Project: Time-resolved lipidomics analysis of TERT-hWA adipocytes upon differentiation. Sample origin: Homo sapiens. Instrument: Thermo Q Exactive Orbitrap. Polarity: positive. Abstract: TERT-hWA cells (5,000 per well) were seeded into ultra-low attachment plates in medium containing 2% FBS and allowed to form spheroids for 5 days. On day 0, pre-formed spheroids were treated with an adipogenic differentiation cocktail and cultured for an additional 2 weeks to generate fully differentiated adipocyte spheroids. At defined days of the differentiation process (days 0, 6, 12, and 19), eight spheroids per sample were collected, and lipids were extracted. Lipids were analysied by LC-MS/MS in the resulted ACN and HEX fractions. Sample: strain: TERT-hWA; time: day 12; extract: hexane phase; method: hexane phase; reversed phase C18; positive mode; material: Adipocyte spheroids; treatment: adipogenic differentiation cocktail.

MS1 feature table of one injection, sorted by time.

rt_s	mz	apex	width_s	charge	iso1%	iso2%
888	855.6477	2.0e5	32	1	61	-
888	269.1364	5.6e4	59	-	-	-
888	478.1788	4.2e4	32	-	-	-
891	782.6873	1.1e5	21	-	-	-
891	694.7189	1.1e5	24	1	50	-
891	336.1290	1.0e5	237	-	-	-
891	787.6424	1.0e5	21	-	-	-
891	645.5439	9.5e4	11	-	-	-
891	881.6614	9.3e4	48	-	-	-
891	640.5886	7.6e4	11	-	-	-
891	737.5736	7.1e4	11	-	-	-
891	889.6903	6.8e4	56	1	74	-
891	352.2485	4.4e4	35	-	-	-
891	272.2225	4.4e4	24	-	-	-
893	758.6294	8.6e4	16	-	-	-
893	277.2164	8.0e4	13	-	-	-
893	450.3583	5.4e4	13	-	-	-
893	773.6265	4.9e4	11	-	-	-
896	829.6315	5.9e4	29	-	-	-
896	268.1757	4.9e4	32	-	-	-
899	619.5284	1.2e5	16	-	-	-
899	614.5729	8.5e4	11	-	-	-
899	884.6827	6.6e4	37	-	-	-
901	409.3313	3.0e5	24	1	25	-
901	682.5377	2.9e5	24	1	45	-
901	1077.8316	1.7e5	27	-	-	-
901	682.5203	8.9e4	19	-	-	-
901	823.5258	7.8e4	32	-	-	-
901	896.7977	6.9e4	325	-	-	-
901	752.7915	6.3e4	59	-	-	-
901	434.7808	5.9e4	38	-	-	-
901	270.9780	5.4e4	56	-	-	-
901	682.4870	5.3e4	29	-	-	-
901	251.1639	5.1e4	59	-	-	-
901	285.2982	5.0e4	24	-	-	-
904	738.6595	3.2e5	24	1	47	-
904	752.6761	2.8e5	24	1	58	-
904	549.4878	2.1e5	11	-	-	-
904	804.5296	1.9e5	11	-	-	-
904	411.3468	1.6e5	13	-	-	-
904	687.6155	1.2e5	21	-	-	-
904	849.5455	1.2e5	11	1	71	-
904	367.2269	1.1e5	11	-	-	-
904	821.6475	1.0e5	21	-	-	-
904	687.6033	7.8e4	19	-	-	-
904	648.6289	7.6e4	11	-	-	-
904	798.6834	6.5e4	11	-	-	-
904	891.5173	5.7e4	16	-	-	-
904	974.8125	4.8e4	16	-	-	-
907	884.7342	5.2e4	46	-	-	-
907	274.2015	5.1e4	78	-	-	-
907	265.1803	4.5e4	56	-	-	-
909	572.5051	1.7e5	11	-	-	-
909	616.8164	8.6e4	715	-	-	-
909	851.7531	7.4e4	48	-	-	-
909	446.8883	7.0e4	433	-	-	-
909	388.2548	5.4e4	73	-	-	-
909	719.8547	4.5e4	116	-	-	-
912	536.8034	5.9e4	56	-	-	-
912	251.1277	5.3e4	105	-	-	-
915	765.6047	3.3e5	19	1	52	-
915	891.7069	1.3e5	78	-	-	-
915	781.5759	1.2e5	16	-	-	-
915	886.7509	1.2e5	99	-	-	-
915	788.6768	1.0e5	24	-	-	-
915	756.5430	7.6e4	19	-	-	-
915	822.7205	5.5e4	27	-	-	-
915	329.2302	5.4e4	51	-	-	-
918	831.6478	9.0e4	16	-	-	-
918	425.2153	7.4e4	373	-	-	-
920	727.5854	3.8e5	16	1	51	-
920	779.5806	7.3e4	11	-	-	-
923	743.5592	1.2e5	11	-	-	-
923	855.7054	1.0e5	48	-	-	-
923	560.4238	5.2e4	67	-	-	-
923	322.2226	4.7e4	22	-	-	-
926	829.6286	1.1e5	19	-	-	-
926	383.3157	1.1e5	24	-	-	-
926	256.8508	6.0e4	24	-	-	-
926	974.8132	4.7e4	61	-	-	-
928	821.5177	2.0e5	13	1	55	-
928	686.6210	1.5e5	13	-	-	-
928	828.6215	1.3e5	13	-	-	-
928	740.6769	7.3e4	11	-	-	-
928	915.7055	5.7e4	21	-	-	-
928	701.4096	5.4e4	46	-	-	-
928	301.1620	4.9e4	40	-	-	-
931	884.6830	1.9e5	53	-	-	-
931	786.6617	7.8e4	56	-	-	-
931	651.8673	7.1e4	250	-	-	-
931	267.1580	5.4e4	228	-	-	-
934	724.6458	3.2e5	35	1	46	-
934	717.5442	2.8e5	16	1	41	-
934	489.3950	7.6e4	13	-	-	-
934	856.7089	6.2e4	40	-	-	-
934	349.0604	5.0e4	21	-	-	-
934	313.1621	4.8e4	32	-	-	-
936	774.5749	3.2e5	13	1	42	-
936	779.5301	2.4e5	13	1	45	-
936	755.5608	2.3e5	16	1	53	-
936	748.6461	1.4e5	24	1	52	-
936	917.7208	9.5e4	56	1	66	-
936	753.6010	8.8e4	24	-	-	-
936	912.7670	7.7e4	70	-	-	-
936	270.9780	4.2e4	21	-	-	-
939	803.5799	2.0e5	13	1	58	-
939	826.6573	1.3e5	11	-	-	-
939	830.6376	1.3e5	13	1	54	-
939	453.3986	5.6e4	115	-	-	-
939	318.1912	5.3e4	124	-	-	-
942	850.7506	1.1e5	107	-	-	-
942	835.5923	9.3e4	11	-	-	-
942	675.5548	7.7e4	29	-	-	-
942	285.2427	4.5e4	21	-	-	-
944	733.6139	2.6e5	13	-	-	-
944	670.5984	1.5e5	37	-	-	-
944	481.3321	1.1e5	11	-	-	-
944	575.5056	7.4e4	11	-	-	-
944	554.4631	6.8e4	54	-	-	-
944	300.2171	5.6e4	35	-	-	-
944	299.1469	5.5e4	97	-	-	-
944	497.4254	4.6e4	24	-	-	-
947	847.7400	1.3e5	29	-	-	-
947	848.7370	1.1e5	70	-	-	-
947	913.7273	6.7e4	21	-	-	-
947	438.3496	4.2e4	27	-	-	-
950	778.5777	2.5e5	13	1	59	-
950	799.5073	1.6e5	11	-	-	-
950	783.5346	1.3e5	13	-	-	-
950	829.7289	1.0e5	27	1	72	-
950	743.5600	8.9e4	11	-	-	-
950	573.4885	5.7e4	19	-	-	-
950	332.2064	5.1e4	27	-	-	-
950	281.1653	5.0e4	70	-	-	-
952	821.7228	2.4e5	13	1	64	-
952	549.4884	2.4e5	16	1	38	-
952	547.4731	1.1e5	24	-	-	-
952	394.3016	5.3e4	32	-	-	-
955	893.7218	3.6e5	72	1	58	-
955	810.7189	2.3e5	29	1	57	-
955	815.6735	2.2e5	29	-	-	-
955	914.7810	7.4e4	102	-	-	-
955	366.2642	4.7e4	19	-	-	-
958	817.6891	3.5e5	16	1	49	-
958	812.7341	3.4e5	16	1	54	-
958	388.2547	5.3e4	67	-	-	-
958	269.1363	5.2e4	51	-	-	-
960	846.7557	7.0e4	16	-	-	-
960	835.6049	6.3e4	13	-	-	-
960	909.6941	6.1e4	51	-	-	-
963	709.8261	6.0e4	172	-	-	-
963	777.6799	5.4e4	11	-	-	-
963	335.2214	5.4e4	51	-	-	-
963	450.3582	5.2e4	70	-	-	-
963	305.2526	4.9e4	43	-	-	-
963	295.2120	4.6e4	16	-	-	-
966	883.6790	2.8e5	67	-	-	-
966	838.6937	1.8e5	13	-	-	-
966	840.6983	1.3e5	13	-	-	-
966	843.6493	1.1e5	11	-	-	-
966	845.6516	9.6e4	13	-	-	-
966	876.7698	8.8e4	94	1	66	-
966	887.7535	8.7e4	62	-	-	-
966	892.7102	8.4e4	62	-	-	-
966	752.7913	6.4e4	91	-	-	-
966	331.2231	6.0e4	174	-	-	-
966	906.8214	5.6e4	29	-	-	-
968	794.7236	2.4e5	19	1	54	-
968	780.7080	1.4e5	21	-	-	-
968	437.3629	1.2e5	16	-	-	-
968	812.6770	1.1e5	19	-	-	-
968	767.6887	9.0e4	21	-	-	-
968	773.5421	6.4e4	11	-	-	-
968	253.2163	5.7e4	83	-	-	-
968	429.3195	5.2e4	35	-	-	-
968	505.3648	5.0e4	16	-	-	-
968	251.1280	5.0e4	62	-	-	-
971	710.6953	1.2e5	19	1	45	-
971	256.8507	6.8e4	16	-	-	-
971	470.8127	5.6e4	104	-	-	-
974	529.4623	3.7e5	19	1	43	-
974	809.6083	1.7e5	29	1	64	-
974	664.5882	1.6e5	16	1	55	-
974	669.5438	1.2e5	16	-	-	-
974	1105.8628	8.8e4	19	1	78	-
974	692.6200	8.7e4	13	-	-	-
974	352.2484	5.1e4	113	-	-	-
976	915.7850	6.2e4	48	-	-	-
979	820.7394	1.4e5	19	-	-	-
979	344.8660	1.1e5	441	-	-	-
979	883.7352	8.4e4	32	-	-	-
979	290.2845	5.5e4	382	-	-	-
979	329.2303	4.4e4	32	-	-	-
982	794.6361	3.1e5	32	-	-	-
982	647.5592	1.2e5	16	-	-	-
982	878.7804	1.2e5	113	1	70	-
982	852.7655	1.2e5	19	-	-	-
982	642.6043	9.4e4	13	-	-	-
982	340.9295	7.7e4	368	-	-	-
982	793.7076	5.9e4	13	-	-	-
